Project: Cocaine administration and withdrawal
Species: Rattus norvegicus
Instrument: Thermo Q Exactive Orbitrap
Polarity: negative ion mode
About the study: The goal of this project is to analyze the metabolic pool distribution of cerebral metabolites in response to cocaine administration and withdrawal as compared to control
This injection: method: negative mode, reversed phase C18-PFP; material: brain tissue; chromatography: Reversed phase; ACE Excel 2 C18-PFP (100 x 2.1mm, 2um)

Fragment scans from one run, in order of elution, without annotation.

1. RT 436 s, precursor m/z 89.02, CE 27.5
1) 89.01;100

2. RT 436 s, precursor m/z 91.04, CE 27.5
1) 91.02;100
2) 70.98;7
3) 88.95;4
4) 59.03;4

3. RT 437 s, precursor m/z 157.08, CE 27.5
1) 157.10;100
2) 113.02;9
3) 139.04;3
4) 140.14;2
5) 125.09;1
6) 99.00;1
7) 130.05;1
8) 100.94;1
9) 111.06;1
10) 137.98;1

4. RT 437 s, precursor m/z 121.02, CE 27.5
1) 121.04;100
2) 77.00;5

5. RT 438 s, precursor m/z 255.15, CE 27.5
1) 236.94;100
2) 255.02;16
3) 235.84;7
4) 238.05;7
5) 211.01;4
6) 247.21;3
7) 246.18;3
8) 228.08;3
9) 226.99;3
10) 218.80;2
11) 196.94;2
12) 241.30;1
13) 193.06;1
14) 148.95;1
15) 122.33;1

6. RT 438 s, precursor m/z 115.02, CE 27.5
1) 114.92;100
2) 97.02;1
3) 71.08;1

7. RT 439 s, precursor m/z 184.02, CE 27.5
1) 139.01;100
2) 165.06;60
3) 88.96;53
4) 109.11;18
5) 140.14;14
6) 124.98;11
7) 101.12;11
8) 157.14;11
9) 97.13;9
10) 141.11;8
11) 167.40;7
12) 166.16;7
13) 153.01;6
14) 183.97;6
15) 57.13;6
16) 69.17;6
17) 169.09;5
18) 110.36;4
19) 95.17;4
20) 155.03;4
21) 147.18;3
22) 144.75;3

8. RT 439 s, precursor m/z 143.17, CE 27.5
1) 143.00;100
2) 98.97;10
3) 125.02;8
4) 115.13;2
5) 87.01;1
6) 124.12;1
7) 122.83;1
8) 106.07;1
9) 96.98;1

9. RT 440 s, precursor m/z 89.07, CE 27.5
1) 88.90;100

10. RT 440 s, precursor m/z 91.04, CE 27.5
1) 91.00;100
2) 59.01;6
3) 70.94;6
4) 88.93;4

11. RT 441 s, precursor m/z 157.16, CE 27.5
1) 157.03;100
2) 112.97;5
3) 138.91;4
4) 128.01;1
5) 111.16;1
6) 137.90;1
7) 129.08;1
8) 99.12;1
9) 100.99;1
10) 85.94;1
11) 58.95;1
12) 134.08;1

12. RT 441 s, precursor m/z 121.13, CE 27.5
1) 120.91;100
2) 76.88;3
3) 93.11;1

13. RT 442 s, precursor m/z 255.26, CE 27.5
1) 236.90;100
2) 235.94;27
3) 255.15;19
4) 246.96;17
5) 238.06;14
6) 245.80;11
7) 82.98;7
8) 225.28;5
9) 127.07;4
10) 227.20;4
11) 210.87;4
12) 239.10;3
13) 180.18;3
14) 210.06;3
15) 212.24;2
16) 144.10;2
17) 101.36;2
18) 149.24;1
19) 196.91;1
20) 178.90;1
21) 228.38;1
22) 191.77;1

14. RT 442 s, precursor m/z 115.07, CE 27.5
1) 114.98;100
2) 96.91;2
3) 70.98;1

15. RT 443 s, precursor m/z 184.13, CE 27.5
1) 165.08;100
2) 139.05;84
3) 88.98;72
4) 109.27;23
5) 69.01;20
6) 141.15;18
7) 167.15;15
8) 120.94;14
9) 122.91;13
10) 155.10;12
11) 146.99;10
12) 107.15;9
13) 91.84;9
14) 101.07;7
15) 96.97;6
16) 113.09;6
17) 157.18;4
18) 166.09;3
19) 167.90;3
20) 82.98;3
21) 153.01;3
22) 57.07;3

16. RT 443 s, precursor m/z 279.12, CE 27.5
1) 260.92;100
2) 234.59;36
3) 235.45;27
4) 269.99;23
5) 251.09;22
6) 179.30;21
7) 259.94;20
8) 220.85;18
9) 258.01;15
10) 262.04;14
11) 270.87;13
12) 279.07;9
13) 177.05;8
14) 230.65;7
15) 153.69;7
16) 236.10;4
17) 210.76;3
18) 208.00;3
19) 263.21;3
20) 231.84;3

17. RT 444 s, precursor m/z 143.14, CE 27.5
1) 143.01;100
2) 99.05;8
3) 125.04;6
4) 97.00;2
5) 122.73;2
6) 97.95;1
7) 113.87;1
8) 71.03;1
9) 114.85;1
10) 81.11;1

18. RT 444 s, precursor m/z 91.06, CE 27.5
1) 90.87;100
2) 59.04;5
3) 70.88;5
4) 89.16;3
5) 74.92;1

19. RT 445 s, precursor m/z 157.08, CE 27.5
1) 157.05;100
2) 112.91;9
3) 138.64;3
4) 126.49;2
5) 131.27;1
6) 110.93;1
7) 87.11;1

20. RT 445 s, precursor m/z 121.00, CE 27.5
1) 120.97;100
2) 76.82;5

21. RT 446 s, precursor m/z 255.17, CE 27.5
1) 236.93;100
2) 235.98;30
3) 255.23;19
4) 210.75;15
5) 246.91;12
6) 246.09;12
7) 237.90;9
8) 159.91;8
9) 233.11;7
10) 239.70;5
11) 178.95;5
12) 191.79;5
13) 232.44;4
14) 224.13;3
15) 168.90;3
16) 198.22;3
17) 182.99;2
18) 213.05;2
19) 244.92;2
20) 247.88;2
21) 229.14;2
22) 129.11;2

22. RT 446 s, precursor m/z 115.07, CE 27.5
1) 114.88;100
2) 71.03;3
3) 96.93;2
4) 87.05;1
5) 69.97;1

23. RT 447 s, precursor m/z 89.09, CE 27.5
1) 88.90;100
2) 87.95;14

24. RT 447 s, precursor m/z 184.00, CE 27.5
1) 165.08;100
2) 139.01;92
3) 89.05;58
4) 73.02;14
5) 155.07;12
6) 140.08;11
7) 140.87;10
8) 166.98;9
9) 137.21;9
10) 109.12;9
11) 101.10;8
12) 97.12;8
13) 94.14;7
14) 142.08;7
15) 181.19;6
16) 122.08;5
17) 102.25;5
18) 124.99;5
19) 110.16;5
20) 153.26;4
21) 166.03;4
22) 124.22;4

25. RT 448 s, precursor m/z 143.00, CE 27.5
1) 143.11;100
2) 98.89;5
3) 124.88;5
4) 115.08;3
5) 98.04;1
6) 113.97;1

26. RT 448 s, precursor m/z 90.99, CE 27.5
1) 90.95;100
2) 70.98;7
3) 59.00;5
4) 88.95;3

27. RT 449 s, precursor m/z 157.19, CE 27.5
1) 157.06;100
2) 139.03;7
3) 113.02;6
4) 95.16;2
5) 112.01;2
6) 101.00;1
7) 111.07;1
8) 85.05;1
9) 97.09;1
10) 113.94;1
11) 116.86;1
12) 137.86;1
13) 124.09;1

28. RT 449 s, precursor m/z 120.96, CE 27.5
1) 120.95;100
2) 76.97;5

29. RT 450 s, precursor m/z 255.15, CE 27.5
1) 236.74;100
2) 245.63;26
3) 255.11;18
4) 237.85;9
5) 211.03;8
6) 211.89;3
7) 192.16;3
8) 246.68;2
9) 194.01;2
10) 225.21;2
11) 227.08;2
12) 136.68;2
13) 166.04;1
14) 141.19;1

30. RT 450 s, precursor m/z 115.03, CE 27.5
1) 115.01;100
2) 96.90;2
3) 70.91;2
4) 86.91;1
5) 59.02;1
